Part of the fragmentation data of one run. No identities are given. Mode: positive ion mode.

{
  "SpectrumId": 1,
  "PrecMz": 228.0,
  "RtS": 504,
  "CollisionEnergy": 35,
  "ms2": [[186.8,100]]
}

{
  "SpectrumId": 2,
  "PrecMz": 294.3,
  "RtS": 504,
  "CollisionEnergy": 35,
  "ms2": [[249.0,100],[252.9,5]]
}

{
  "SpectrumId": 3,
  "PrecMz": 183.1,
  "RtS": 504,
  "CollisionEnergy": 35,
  "ms2": [[141.8,100],[146.8,9],[164.9,20]]
}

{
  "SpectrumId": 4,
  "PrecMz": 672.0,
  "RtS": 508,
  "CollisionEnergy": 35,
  "ms2": [[415.1,15],[463.2,14],[473.4,10],[474.2,7],[513.4,25],[567.2,100],[644.4,23],[653.6,84]]
}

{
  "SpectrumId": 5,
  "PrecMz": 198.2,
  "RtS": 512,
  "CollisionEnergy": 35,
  "ms2": [[66.9,17],[68.9,42],[71.3,12],[71.9,14],[78.9,15],[80.9,49],[82.9,100],[84.0,6],[84.8,9],[85.9,14],[91.0,6],[92.9,53],[94.9,36],[95.9,8],[96.9,87],[97.9,5],[100.0,29],[107.1,39],[109.0,15],[110.9,31],[114.0,34],[121.0,56],[123.0,6],[124.0,13],[125.0,16],[128.0,28],[135.1,9],[138.0,5],[139.0,12],[140.1,5],[142.1,10],[156.2,20],[157.0,13],[163.1,13],[180.1,24],[181.2,9]]
}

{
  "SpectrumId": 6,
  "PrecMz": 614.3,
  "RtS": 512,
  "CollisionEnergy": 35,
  "ms2": [[221.0,20],[281.7,32],[307.4,49],[381.3,6],[516.9,22],[567.8,91],[569.0,89],[569.8,13],[574.8,25],[578.7,26],[589.4,14],[591.8,34],[595.6,100],[596.3,12],[605.4,56],[606.1,66]]
}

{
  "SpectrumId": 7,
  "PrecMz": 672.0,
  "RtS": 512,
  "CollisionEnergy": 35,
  "ms2": [[353.3,12],[614.0,100],[616.7,76],[626.1,17],[632.8,58],[634.7,48]]
}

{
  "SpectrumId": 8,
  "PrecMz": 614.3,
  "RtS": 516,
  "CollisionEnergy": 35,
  "ms2": [[267.3,25],[307.1,15],[315.7,9],[349.3,32],[464.5,38],[520.2,5],[553.5,16],[568.0,67],[572.4,27],[573.2,20],[574.9,100],[578.6,20],[586.6,15],[590.0,30],[595.3,76],[598.4,7]]
}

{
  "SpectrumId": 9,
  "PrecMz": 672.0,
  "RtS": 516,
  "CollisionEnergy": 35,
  "ms2": [[223.3,7],[291.3,36],[419.4,10],[457.5,4],[530.2,23],[547.0,8],[567.2,100],[596.1,33],[613.7,32],[625.5,29],[626.4,8],[631.1,25],[653.9,6],[655.4,26]]
}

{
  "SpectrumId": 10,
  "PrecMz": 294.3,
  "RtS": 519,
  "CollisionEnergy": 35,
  "ms2": [[173.1,4],[249.0,100],[252.9,4],[276.0,3]]
}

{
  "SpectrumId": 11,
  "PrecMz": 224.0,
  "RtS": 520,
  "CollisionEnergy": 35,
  "ms2": [[177.9,5],[179.9,4],[182.9,100],[195.9,6],[200.8,8],[206.0,10],[207.0,29],[208.0,40],[210.1,5]]
}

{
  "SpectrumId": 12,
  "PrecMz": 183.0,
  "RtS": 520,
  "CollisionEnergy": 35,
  "ms2": [[141.8,100],[146.9,8],[165.0,17]]
}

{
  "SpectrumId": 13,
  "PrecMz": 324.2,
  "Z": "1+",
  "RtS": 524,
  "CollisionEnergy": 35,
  "ms2": [[268.2,100]]
}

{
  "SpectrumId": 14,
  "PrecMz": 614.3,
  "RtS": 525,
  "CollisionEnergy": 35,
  "ms2": [[306.6,10],[309.6,11],[349.4,12],[360.1,16],[446.0,13],[551.4,6],[568.1,84],[582.6,20],[584.5,6],[586.1,10],[596.3,100],[605.8,46]]
}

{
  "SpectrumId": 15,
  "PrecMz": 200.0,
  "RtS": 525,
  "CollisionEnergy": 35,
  "ms2": [[158.8,100]]
}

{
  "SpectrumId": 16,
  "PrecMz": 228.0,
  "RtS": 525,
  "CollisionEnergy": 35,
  "ms2": [[186.9,100]]
}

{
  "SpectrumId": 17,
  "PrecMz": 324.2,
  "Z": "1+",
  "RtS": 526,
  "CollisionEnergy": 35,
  "ms2": [[212.1,3],[268.1,70],[269.2,100],[288.8,12]]
}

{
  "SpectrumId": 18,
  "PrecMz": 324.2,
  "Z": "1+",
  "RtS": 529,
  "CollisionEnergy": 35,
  "ms2": [[212.0,3],[268.2,100]]
}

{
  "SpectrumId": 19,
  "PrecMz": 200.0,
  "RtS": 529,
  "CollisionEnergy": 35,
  "ms2": [[158.9,100],[182.1,5]]
}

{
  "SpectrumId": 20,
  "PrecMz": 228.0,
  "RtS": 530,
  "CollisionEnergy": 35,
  "ms2": [[186.8,100]]
}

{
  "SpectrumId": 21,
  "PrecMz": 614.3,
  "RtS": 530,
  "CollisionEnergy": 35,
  "ms2": [[234.9,10],[283.3,11],[305.6,15],[306.5,46],[333.3,6],[389.1,100],[426.5,6],[465.0,29],[517.0,21],[526.0,31],[559.5,15],[569.0,33],[572.6,35],[590.9,13],[598.6,14]]
}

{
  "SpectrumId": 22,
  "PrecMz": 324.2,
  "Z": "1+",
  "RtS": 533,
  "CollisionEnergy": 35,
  "ms2": [[212.1,4],[268.1,100]]
}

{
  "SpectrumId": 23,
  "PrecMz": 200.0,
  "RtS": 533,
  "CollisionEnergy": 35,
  "ms2": [[158.9,100],[182.1,4]]
}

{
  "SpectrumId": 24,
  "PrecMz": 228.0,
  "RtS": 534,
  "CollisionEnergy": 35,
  "ms2": [[186.8,100]]
}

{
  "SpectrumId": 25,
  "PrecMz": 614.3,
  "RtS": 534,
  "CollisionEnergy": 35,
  "ms2": [[204.9,11],[239.6,7],[271.3,21],[289.0,29],[298.8,13],[305.3,72],[307.2,23],[488.1,23],[515.5,29],[533.6,14],[548.0,33],[550.3,8],[556.2,15],[567.5,27],[570.5,54],[571.5,42],[576.4,57],[596.2,68],[597.4,22],[614.5,100]]
}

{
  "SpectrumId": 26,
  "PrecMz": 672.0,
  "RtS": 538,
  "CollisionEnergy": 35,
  "ms2": [[253.2,33],[357.2,25],[414.7,100],[567.2,80],[592.8,12],[612.8,35],[630.7,37],[631.3,13],[632.2,26],[635.9,59],[653.8,45],[655.4,55]]
}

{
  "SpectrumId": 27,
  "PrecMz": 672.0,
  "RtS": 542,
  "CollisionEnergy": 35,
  "ms2": [[608.0,18],[610.3,100],[628.8,25],[653.9,64],[656.0,69]]
}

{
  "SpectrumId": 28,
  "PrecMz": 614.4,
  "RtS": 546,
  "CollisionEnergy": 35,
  "ms2": [[307.6,36],[308.7,26],[351.0,42],[452.5,56],[522.6,75],[541.3,75],[560.0,84],[567.6,21],[570.0,48],[572.0,28],[574.0,12],[578.8,100],[589.1,17]]
}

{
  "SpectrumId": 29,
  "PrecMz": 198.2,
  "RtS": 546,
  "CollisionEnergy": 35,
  "ms2": [[66.8,15],[68.9,38],[70.9,7],[71.9,20],[78.9,21],[81.0,58],[83.0,100],[84.0,4],[84.9,4],[85.9,16],[91.0,5],[92.9,32],[95.0,43],[96.3,9],[97.0,74],[99.2,8],[99.9,24],[106.9,60],[109.0,6],[109.9,3],[111.0,38],[114.0,36],[121.0,39],[123.0,3],[123.9,4],[125.0,15],[127.9,25],[134.9,12],[139.0,4],[141.9,11],[156.1,8],[156.9,21],[163.1,18],[180.1,19],[181.1,11],[198.2,6]]
}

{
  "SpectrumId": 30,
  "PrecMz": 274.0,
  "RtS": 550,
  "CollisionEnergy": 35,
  "ms2": [[95.1,10],[108.0,9],[109.1,5],[113.1,9],[123.2,6],[129.1,6],[132.0,4],[149.0,25],[162.3,14],[163.0,9],[171.1,8],[186.9,8],[189.1,5],[193.1,5],[199.2,7],[202.0,4],[203.1,8],[204.0,6],[204.9,6],[216.4,7],[217.1,8],[218.1,4],[220.2,6],[228.0,16],[228.9,10],[233.0,100],[237.2,5],[244.0,7],[245.1,23],[246.0,7],[250.6,13],[255.0,41],[256.0,94],[256.7,6],[259.1,8],[274.0,7]]
}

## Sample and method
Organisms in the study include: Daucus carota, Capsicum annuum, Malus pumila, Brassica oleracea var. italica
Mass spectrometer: LTQ-FT (Thermo Fisher Scientific)
Sample: isolate: KDRI2022_SE62_KP001; organism: Malus pumila; tissue: fruit
Study: LC-MS analysis of 15 vegetables and fruits
